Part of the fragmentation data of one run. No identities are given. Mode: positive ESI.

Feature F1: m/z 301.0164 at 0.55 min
strong (>30%): 185.082 186.090 221.059
medium (5-30%): 107.059 108.069 169.062 170.071 187.093 204.033 219.045 222.061 223.057
weak (<5%): 159.082 184.075

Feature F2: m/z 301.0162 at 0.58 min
strong (>30%): 185.083 186.090 221.059
medium (5-30%): 107.061 108.068 169.062 187.093 204.032 206.030 219.043 222.062 223.056
weak (<5%): 159.080 170.066

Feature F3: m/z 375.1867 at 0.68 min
strong (>30%): 375.186
medium (5-30%): 98.036 120.093 132.078 140.998 142.031 144.071 156.116 175.111 181.056 183.084 195.114 210.079 214.108 217.977 221.058 239.117 249.118 254.090 279.069 316.090 323.101

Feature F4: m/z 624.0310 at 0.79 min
strong (>30%): 622.029
medium (5-30%): 393.971 477.993 540.006 558.016

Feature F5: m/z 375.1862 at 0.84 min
strong (>30%): 375.188
medium (5-30%): 122.065 127.030 129.136 152.074 162.067 164.074 168.076 171.076 175.085 199.027 208.093 209.072 216.067 223.083 224.144 229.085 253.127 255.053 259.104 315.137 373.202

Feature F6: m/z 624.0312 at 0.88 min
strong (>30%): 622.028
medium (5-30%): 477.988 540.004 558.015
weak (<5%): 393.969 455.987

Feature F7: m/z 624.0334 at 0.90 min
strong (>30%): 622.030
medium (5-30%): 477.988 540.005 558.016
weak (<5%): 393.971

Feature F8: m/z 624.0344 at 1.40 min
strong (>30%): 622.029
medium (5-30%): 475.995 540.004
weak (<5%): 558.014 624.031

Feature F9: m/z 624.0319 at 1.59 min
strong (>30%): 622.030
medium (5-30%): 477.988 540.006 558.016
weak (<5%): 393.970 475.995

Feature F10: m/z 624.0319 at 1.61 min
strong (>30%): 622.030
medium (5-30%): 477.991 540.007
weak (<5%): 558.015 624.033

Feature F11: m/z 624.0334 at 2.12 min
strong (>30%): 622.029
medium (5-30%): 455.983 477.990 540.007 558.016
weak (<5%): 475.994

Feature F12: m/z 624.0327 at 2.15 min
strong (>30%): 622.028
medium (5-30%): 477.989 540.006 558.014
weak (<5%): 393.972 455.987

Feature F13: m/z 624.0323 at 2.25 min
strong (>30%): 622.030
medium (5-30%): 393.971 477.990 540.005
weak (<5%): 558.016

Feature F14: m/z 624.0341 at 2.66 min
strong (>30%): 622.029
medium (5-30%): 477.992 540.008

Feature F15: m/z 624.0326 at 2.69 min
strong (>30%): 622.030
medium (5-30%): 540.005
weak (<5%): 413.980 477.990

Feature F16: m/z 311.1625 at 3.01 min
strong (>30%): 193.099 211.109 311.162
medium (5-30%): 110.071 112.038 115.977 140.095 148.063 173.959 174.116 175.096 176.058 196.012 208.862 212.111 214.105 250.131 257.105 262.033 293.148 294.150 309.179

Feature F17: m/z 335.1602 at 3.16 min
strong (>30%): 235.108 335.162
medium (5-30%): 109.983 110.067 120.082 129.099 135.055 144.078 161.094 165.095 174.098 199.092 212.051 214.125 217.097 218.908 236.117 252.880 258.161 291.134 296.093 333.176

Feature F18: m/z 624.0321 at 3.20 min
strong (>30%): 622.030
medium (5-30%): 477.987 540.005 558.015
weak (<5%): 393.971

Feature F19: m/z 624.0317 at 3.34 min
strong (>30%): 622.029
medium (5-30%): 477.991 540.005 558.020
weak (<5%): 393.972

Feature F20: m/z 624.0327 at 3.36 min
strong (>30%): 622.029
medium (5-30%): 477.993 540.005 558.017

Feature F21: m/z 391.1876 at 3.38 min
strong (>30%): 136.075 273.123 291.132 391.189
medium (5-30%): 116.075 120.081 149.022 168.084 191.079 212.103 215.106 226.110 257.130 273.157 274.123 293.155 307.138 313.125 319.027 348.202 353.149 354.941

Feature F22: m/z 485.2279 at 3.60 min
strong (>30%): 180.103 182.118 295.156 363.204 423.228 424.234
medium (5-30%): 122.094 156.013 167.091 203.102 244.133 271.186 290.175 294.148 296.162 298.168 305.185 311.166 316.181 350.198 408.209 467.209

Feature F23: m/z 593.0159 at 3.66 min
strong (>30%): 307.004 309.002
medium (5-30%): 307.050 308.008 310.002

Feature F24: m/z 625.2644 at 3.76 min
strong (>30%): 622.029 623.028
medium (5-30%): 393.968 415.974 475.989 540.006 541.011
weak (<5%): 186.961 558.024 625.268

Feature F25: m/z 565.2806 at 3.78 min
strong (>30%): 565.283
medium (5-30%): 106.048 120.082 129.103 136.078 140.020 168.105 181.069 182.057 189.089 205.033 229.153 240.172 246.085 286.146 331.183 352.089 382.122 430.108 450.106 517.188 557.142

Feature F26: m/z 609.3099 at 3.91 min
strong (>30%): 609.307
medium (5-30%): 109.935 136.071 156.098 160.112 238.881 264.090 269.101 283.165 289.089 292.098 313.119 318.104 358.060 361.128 363.693 399.265 400.056 409.151 433.185 469.486 540.200

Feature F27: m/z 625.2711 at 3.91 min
strong (>30%): 622.028 623.031
medium (5-30%): 393.972 477.990 540.008 541.007 558.013 625.270
weak (<5%): 415.970

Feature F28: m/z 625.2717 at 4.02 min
strong (>30%): 622.029 623.031
medium (5-30%): 393.968 475.995 478.982 540.009 541.009 558.016 625.272
weak (<5%): 287.948 415.975 477.985

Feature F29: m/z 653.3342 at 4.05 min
strong (>30%): 653.334
medium (5-30%): 301.159 398.220 456.334
weak (<5%): 136.073 137.081 147.042 155.134 165.057 176.060 207.065 217.135 242.055 273.176 276.855 300.122 307.066 310.128 332.066 464.104 522.160 542.156

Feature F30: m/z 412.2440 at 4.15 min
strong (>30%): 412.244
medium (5-30%): 107.068 144.078 155.077 162.105 169.021 182.130 193.054 200.110 208.084 209.147 215.148 227.076 251.094 254.102 273.758 281.094 295.163 297.137 315.137 359.231 404.181

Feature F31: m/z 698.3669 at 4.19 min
strong (>30%): 132.075 180.104 220.083 247.123 251.116 267.006 298.142 333.186 348.139 357.221 360.110 377.156 378.013 380.132 380.204 449.133 469.288 475.184 536.229 555.628 690.610 698.367

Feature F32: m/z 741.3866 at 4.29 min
strong (>30%): 741.387
medium (5-30%): 129.059 180.106 200.138 207.119 267.064 276.121 290.029 300.118 322.194 383.092 399.940 407.060 417.180 425.979 434.087 494.086 504.278 512.615 581.902 626.066 685.245

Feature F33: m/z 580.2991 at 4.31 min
strong (>30%): 180.103 276.120
medium (5-30%): 181.110 245.114 258.105 277.123 467.180 580.294
weak (<5%): 132.079 205.097 208.110 263.148 275.164 295.925 335.129 354.140 373.205 426.956 518.197 556.673 562.277 578.202

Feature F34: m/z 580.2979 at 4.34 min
strong (>30%): 180.102 276.119
medium (5-30%): 120.081 170.056 181.101 233.163 258.111 277.123 278.122 324.147 330.178 344.175 580.298
weak (<5%): 114.996 132.074 159.075 276.181 381.355 499.429 578.279

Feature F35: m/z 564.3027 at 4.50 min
strong (>30%): 182.094 212.104 254.115 272.124 474.276 564.303
medium (5-30%): 164.081 173.123 180.102 194.090 210.108 224.102 236.105 242.113 273.120 275.147 334.162 417.006 436.240 436.339 456.266 517.248

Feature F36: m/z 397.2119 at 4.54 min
strong (>30%): 272.129
medium (5-30%): 48.015 112.088 113.967 115.963 123.045 128.067 133.092 133.969 197.088 199.097 212.105 213.113 229.106 235.138 239.102 244.135 273.134 275.120 281.065 286.156 371.207

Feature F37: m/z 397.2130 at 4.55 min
strong (>30%): 272.130
medium (5-30%): 110.071 115.961 126.093 127.039 132.106 136.074 140.991 150.094 169.106 207.085 212.108 215.135 215.160 216.064 259.128 260.078 273.129 282.155 287.178 308.318 377.268

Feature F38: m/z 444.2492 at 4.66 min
strong (>30%): 301.157
medium (5-30%): 126.090 134.060 150.057 152.071 153.073 168.104 181.099 227.118 228.124 229.132 238.117 242.136 259.136 283.147 284.130 287.153 299.139 302.160 317.146 401.190 444.246

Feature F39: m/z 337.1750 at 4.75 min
strong (>30%): 164.071
medium (5-30%): 106.070 113.058 123.096 135.094 136.076 138.091 146.104 152.074 164.101 176.105 180.102 182.083 191.118 195.028 210.112 224.076 225.098 239.185 255.066 291.169 309.182

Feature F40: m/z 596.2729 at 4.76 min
strong (>30%): 292.096
medium (5-30%): 180.102 274.086 293.098
weak (<5%): 345.184 472.237

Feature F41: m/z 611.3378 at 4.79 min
strong (>30%): 180.101 306.107 343.165 344.174 345.179 470.263 486.259 609.319 611.333
medium (5-30%): 120.080 166.081 181.106 217.105 261.132 295.144 346.185 471.271 484.235 487.254 491.117 591.318 608.822

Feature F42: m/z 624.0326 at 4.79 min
strong (>30%): 622.028
medium (5-30%): 477.989 540.005
weak (<5%): 393.969 413.976 415.973 558.014

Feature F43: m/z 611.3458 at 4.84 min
strong (>30%): 345.182 470.264 486.259 611.345
medium (5-30%): 126.089 133.085 134.095 142.086 166.085 180.101 237.099 284.166 303.173 306.108 343.160 344.178 346.181 471.267 472.262 487.261 593.331 609.330

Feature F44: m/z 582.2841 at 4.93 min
strong (>30%): 180.101
medium (5-30%): 146.048 177.050 189.092 196.051 207.096 228.174 242.157 246.127 262.120 278.101 293.186 299.055 321.093 338.198 351.057 367.654 368.043 373.678 415.971 466.106 527.241

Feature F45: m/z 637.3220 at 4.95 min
strong (>30%): 343.165 344.173 469.256 637.320
medium (5-30%): 180.102 222.081 271.141 273.084 342.068 345.180 346.175 356.181 418.141 437.057 470.261 510.222 511.229 512.234 513.237 515.271 516.122 635.314

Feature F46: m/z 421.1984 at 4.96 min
strong (>30%): 207.092 208.092
medium (5-30%): 105.072 160.116 174.127 180.083 181.090 190.065 192.069 204.086 206.083 208.019 210.096 234.145 235.101 250.144 255.040 255.101 295.161 307.152 345.142 355.196

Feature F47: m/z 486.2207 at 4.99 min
strong (>30%): 361.187
medium (5-30%): 180.103 182.088 196.109 343.177 345.147 346.146 362.190
weak (<5%): 242.114 346.119

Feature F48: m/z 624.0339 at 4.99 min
strong (>30%): 622.028
medium (5-30%): 475.993 477.989 540.006 558.016
weak (<5%): 413.975

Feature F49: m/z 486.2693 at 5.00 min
strong (>30%): 361.188
medium (5-30%): 126.093 178.095 180.099 182.090 196.110 210.084 233.124 258.145 283.164 317.153 343.174 345.147 346.154 349.138 359.196 360.196 362.190 363.190 437.209 484.281 486.270

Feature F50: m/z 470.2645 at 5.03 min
strong (>30%): 345.181 470.268
medium (5-30%): 126.090 131.086 152.071 156.079 166.087 178.085 180.103 215.136 228.114 272.153 285.163 285.199 302.141 303.171 327.183 328.113 331.151 344.171 346.130 346.184

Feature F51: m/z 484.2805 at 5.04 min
strong (>30%): 180.099 196.110 359.197 360.197 484.277
medium (5-30%): 126.095 144.140 147.116 169.067 188.112 198.035 224.087 238.073 253.094 286.170 298.150 320.178 324.170 325.141 345.162 361.182 477.266

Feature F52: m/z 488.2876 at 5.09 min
strong (>30%): 178.097 196.108
medium (5-30%): 110.071 179.100 180.100 184.107 185.112 197.112 345.142 488.288

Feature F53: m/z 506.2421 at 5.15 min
strong (>30%): 156.058 180.101 202.063
medium (5-30%): 102.064 137.063 235.120 241.125 261.122 263.137 284.799 298.107 325.144 328.223 351.090 357.179 361.092 362.186 373.132 388.876 434.157 457.988 461.248

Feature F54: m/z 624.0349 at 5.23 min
strong (>30%): 622.028
medium (5-30%): 540.005 558.016
weak (<5%): 393.970 477.993 624.033

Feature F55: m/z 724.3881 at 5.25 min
strong (>30%): 109.030 474.225 599.308 600.299 724.388
medium (5-30%): 167.029 199.984 204.080 219.072 265.046 296.144 345.153 473.161 475.220 482.224 498.179 506.709 517.496 544.537 567.990 604.662 722.359

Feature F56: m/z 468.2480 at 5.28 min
strong (>30%): 156.077 168.101 180.105 194.104 242.110 244.124 256.131 258.140 282.131 286.136 364.111 390.181 408.135 432.139 450.145
medium (5-30%): 120.083 251.097 293.091 365.112 372.238 386.139 433.141

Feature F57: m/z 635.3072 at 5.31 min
strong (>30%): 510.224 511.226 635.308
medium (5-30%): 101.054 113.058 126.095 156.076 168.105 188.078 200.980 209.135 231.171 328.133 337.112 343.130 344.129 385.165 417.180 456.131 469.111 512.241 578.226

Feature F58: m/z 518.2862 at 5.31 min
strong (>30%): 166.085 196.095 357.179 375.191 398.344 500.277
medium (5-30%): 125.020 162.098 168.102 180.103 210.113 211.175 226.117 237.074 244.144 252.138 267.181 271.143 303.174 399.343 502.281 518.288

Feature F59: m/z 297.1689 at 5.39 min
strong (>30%): 136.074 211.122 225.138 271.141 285.160
medium (5-30%): 110.061 121.084 124.075 125.083 126.090 164.070 178.083 180.103 212.131 213.142 224.128 226.145 265.134 269.128 270.134 283.142 286.161

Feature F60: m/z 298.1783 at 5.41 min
strong (>30%): 126.091 166.085 180.103 212.131 213.137 225.139 271.144 272.151 285.160
medium (5-30%): 122.095 124.075 152.070 160.076 178.086 197.107 211.123 226.145 227.156 269.128 270.135 273.156 286.162

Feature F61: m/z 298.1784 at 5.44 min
strong (>30%): 124.074 126.090 149.058 152.070 166.086 178.083 180.101 198.116 211.124 212.132 213.138 225.138 227.153 270.135 272.151 285.159 286.163
medium (5-30%): 134.098 164.067 261.112 267.150 273.158

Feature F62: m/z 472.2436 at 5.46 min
strong (>30%): 180.102 287.138 330.132 347.161 472.244
medium (5-30%): 128.067 150.091 168.064 212.141 223.085 224.089 241.130 251.095 283.144 286.143 288.138 311.138 329.153 331.143 348.158 412.224 413.230

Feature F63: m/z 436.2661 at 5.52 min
strong (>30%): 124.039 126.094 180.095 207.092
medium (5-30%): 122.105 125.097 130.064 131.929 163.043 178.051 191.065 196.026 217.147 220.951 232.106 265.132 282.160 315.098 341.239 347.206 366.051 399.297

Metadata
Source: Homo sapiens
Acquired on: maXis
Study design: MS/MS data were collected from human stool samples in a time course study.
Material: stool
Method: maXis instrument, MS/MS
Data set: Human Stool Study from Human Stool
Tags: Human, Time Course, Stool
Accession: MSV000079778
